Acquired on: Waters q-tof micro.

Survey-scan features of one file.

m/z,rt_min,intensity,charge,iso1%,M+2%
585.522,4.73,2.7e3,-,-,-
797.614,4.73,2.5e3,-,-,-
732.544,4.73,2.5e3,-,-,-
839.550,4.73,1.9e3,-,-,-
920.626,4.73,1.5e3,-,-,-
738.547,4.74,7.9e3,1,41,-
704.553,4.74,1.1e4,1,44,-
816.548,4.74,5.7e3,-,-,-
702.535,4.74,2.9e3,-,-,-
654.551,4.75,1.9e3,-,-,-
786.504,4.76,1.5e3,-,-,-
762.247,4.76,6.0e3,-,-,-
759.544,4.77,2.0e3,-,-,-
760.275,4.77,1.6e3,-,-,-
839.626,4.77,4.6e3,-,-,-
762.208,4.77,2.6e3,-,-,-
802.577,4.77,2.4e3,1,47,-
760.400,4.77,2.4e3,-,-,-
716.521,4.77,2.3e3,-,-,-
760.244,4.77,1.5e3,-,-,-
735.074,4.78,5.4e3,-,-,-
735.221,4.78,4.0e3,-,-,-
772.522,4.78,1.8e3,-,-,-
735.860,4.78,1.8e3,2,107,-
832.577,4.78,2.3e3,-,-,-
759.598,4.78,1.5e3,-,-,-
832.585,4.78,2.7e3,-,-,-
780.065,4.78,1.7e3,-,-,-
1162.358,4.78,1.6e3,-,-,-
745.593,4.79,3.4e3,-,-,-
716.527,4.79,2.7e3,-,-,-
760.365,4.79,2.5e3,-,-,-
1149.851,4.79,1.4e3,-,-,-
761.651,4.79,4.2e3,-,-,-
109.939,4.79,1.5e3,-,-,-
779.561,4.79,2.2e3,-,-,-
109.761,4.79,1.6e3,-,-,-
826.610,4.79,1.4e3,-,-,-
761.840,4.80,5.4e3,2,96,-
761.327,4.80,3.1e3,-,-,-
764.310,4.80,1.3e3,-,-,-
606.554,4.81,6.7e3,1,21,-
762.750,4.81,2.7e3,-,-,-
746.370,4.81,1.9e3,-,-,-
681.484,4.81,1.6e3,-,-,-
761.486,4.81,2.6e3,-,-,-
742.540,4.81,8.2e3,1,49,-
780.057,4.81,1.6e3,-,-,-
791.617,4.81,1.6e3,-,-,-
680.480,4.82,4.5e3,1,38,-
731.606,4.82,4.1e3,-,-,-
1162.862,4.82,2.4e3,-,-,-
739.547,4.82,4.0e3,-,-,-
607.391,4.82,1.7e3,1,47,-
765.567,4.82,3.1e3,-,-,-
1175.367,4.82,2.9e3,-,-,-
838.556,4.83,1.6e3,-,-,-
520.715,4.83,4.2e3,-,-,-
1188.863,4.83,2.2e3,-,-,-
818.610,4.83,1.0e4,1,60,-
520.877,4.83,8.7e3,-,-,-
264.269,4.83,7.6e3,1,24,-
824.624,4.83,5.7e3,-,-,-
787.124,4.83,5.6e3,-,-,-
1175.870,4.83,3.5e3,1,33,-
761.517,4.83,1.5e3,-,-,-
1163.363,4.83,1.4e3,-,-,-
576.476,4.84,4.8e3,-,-,-
787.273,4.84,4.0e3,-,-,-
772.525,4.84,3.2e3,-,-,-
490.498,4.84,2.8e3,-,-,-
787.429,4.84,2.0e3,-,-,-
891.599,4.85,2.1e3,-,-,-
787.521,4.85,1.4e3,-,-,-
596.571,4.85,1.4e3,-,-,-
798.542,4.86,7.9e3,1,47,-
1176.356,4.86,2.2e3,-,-,-
1162.370,4.86,1.4e3,-,-,-
631.566,4.86,4.9e3,-,-,-
780.561,4.86,4.4e3,1,41,-
1188.370,4.86,2.3e3,2,188,-
702.540,4.86,2.2e3,-,-,-
786.442,4.86,1.3e3,-,-,-
760.649,4.86,5.7e3,-,-,-
851.554,4.86,2.0e3,-,-,-
806.568,4.86,1.8e3,-,-,-
814.544,4.86,1.8e3,1,62,-
759.610,4.87,9.7e3,-,-,-
824.553,4.87,7.9e3,1,55,28
564.534,4.87,3.6e3,1,35,-
838.557,4.87,3.3e3,-,-,-
742.547,4.87,2.7e3,1,55,-
836.537,4.87,1.8e3,-,-,-
730.573,4.87,1.6e3,-,-,-
762.513,4.87,1.5e3,-,-,-
864.652,4.87,1.4e3,-,-,-
546.526,4.87,1.1e4,1,49,-
832.587,4.87,2.9e3,-,-,-
817.583,4.87,2.6e3,-,-,-
844.657,4.87,2.3e3,1,52,-
669.620,4.87,1.5e3,-,-,-
839.638,4.87,1.5e3,-,-,-
850.561,4.87,4.6e3,1,52,34
700.530,4.87,4.2e3,1,39,-
816.620,4.87,3.0e3,-,-,-
730.549,4.87,2.5e3,1,59,-
757.594,4.87,1.5e3,-,-,-
749.532,4.87,1.3e3,-,-,-
840.576,4.88,8.4e3,1,44,29
754.568,4.88,5.1e3,1,40,-
851.635,4.88,4.6e3,-,-,-
876.571,4.88,3.2e3,-,-,-
780.550,4.88,1.9e3,-,-,-
708.509,4.88,1.6e3,-,-,-
798.628,4.88,4.5e3,-,-,-
668.621,4.88,2.9e3,-,-,-
748.520,4.88,2.4e3,-,-,-
849.625,4.88,2.1e3,-,-,-
819.632,4.88,1.8e3,-,-,-
800.544,4.88,1.6e3,1,47,-
876.597,4.88,1.4e3,-,-,-
888.648,4.88,6.9e3,1,60,19
730.535,4.88,1.9e3,-,-,-
822.582,4.88,1.9e3,-,-,-
850.633,4.89,8.4e3,-,-,-
847.645,4.89,1.8e3,-,-,-
773.590,4.89,5.7e3,-,-,-
767.547,4.89,5.0e3,-,-,-
806.562,4.89,2.4e3,1,41,-
847.634,4.89,1.7e3,-,-,-
836.545,4.89,1.7e3,-,-,-
1176.362,4.89,1.7e3,-,-,-
844.649,4.90,2.2e3,-,-,-
787.132,4.90,1.3e3,-,-,-
790.625,4.90,5.8e3,-,-,-
839.565,4.90,1.8e3,-,-,-
846.634,4.90,3.4e3,-,-,-
825.620,4.91,9.3e3,1,30,-
786.473,4.91,1.8e3,-,-,-
797.576,4.91,9.4e3,-,-,-
551.503,4.92,3.7e3,1,35,-
776.542,4.92,1.6e3,-,-,-
832.526,4.92,1.5e3,-,-,-
784.612,4.92,1.8e3,-,-,-
818.559,4.92,2.1e3,-,-,-
769.000,4.93,3.9e3,-,-,-
812.527,4.93,2.6e3,1,66,-
806.507,4.93,4.4e3,-,-,-
841.597,4.93,1.5e3,-,-,-
914.663,4.94,1.4e3,1,54,-
807.508,4.94,2.3e3,-,-,-
826.617,4.95,1.8e3,-,-,-
842.618,4.95,1.5e3,-,-,-
688.527,4.95,6.3e3,1,47,-
777.605,4.96,5.6e3,-,-,-
756.493,4.96,2.3e3,-,-,-
851.654,4.96,1.7e3,-,-,-
809.625,4.96,1.6e3,-,-,-
715.539,4.96,1.4e3,-,-,-
818.605,4.96,8.8e3,1,55,-
802.574,4.96,3.8e3,1,68,-
825.626,4.97,5.4e3,-,-,-
788.525,4.97,3.0e3,-,-,-
606.550,4.97,2.2e3,-,-,-
728.600,4.97,5.1e3,1,56,-
658.538,4.97,4.7e3,-,-,-
782.501,4.97,2.7e3,1,44,-
714.541,4.97,2.6e3,-,-,-
339.291,4.97,1.8e3,-,-,-
864.640,4.97,3.2e3,-,-,-
844.626,4.97,2.3e3,-,-,-
710.592,4.98,3.8e3,1,48,-
917.609,4.98,2.8e3,1,59,-
793.560,4.98,2.6e3,-,-,-
784.562,4.98,1.7e3,-,-,-
657.583,4.98,5.6e3,-,-,-
728.555,4.98,3.8e3,1,34,-
934.640,4.98,1.5e3,-,-,-
706.564,4.98,1.4e3,-,-,-
659.540,4.98,2.5e3,-,-,-
313.274,4.98,2.5e3,1,29,-
508.285,4.98,1.9e3,-,-,-
817.561,4.98,1.7e3,-,-,-
876.653,4.98,1.6e3,-,-,-
876.581,4.98,1.4e3,-,-,-
684.555,4.99,4.7e3,1,53,17
858.598,4.99,5.6e3,1,57,-
846.649,4.99,2.4e3,-,-,-
824.556,4.99,2.3e3,1,44,29
537.535,5.00,6.4e3,-,-,-
846.632,5.00,5.0e3,-,-,-
635.540,5.00,3.6e3,1,46,-
392.293,5.00,2.1e3,1,30,-
844.617,5.00,1.9e3,-,-,-
490.497,5.00,1.4e3,-,-,-
839.553,5.00,1.4e3,-,-,-
842.596,5.00,2.9e3,-,-,-
861.613,5.00,2.5e3,-,-,-
851.571,5.00,2.2e3,-,-,-
847.601,5.00,1.7e3,-,-,-
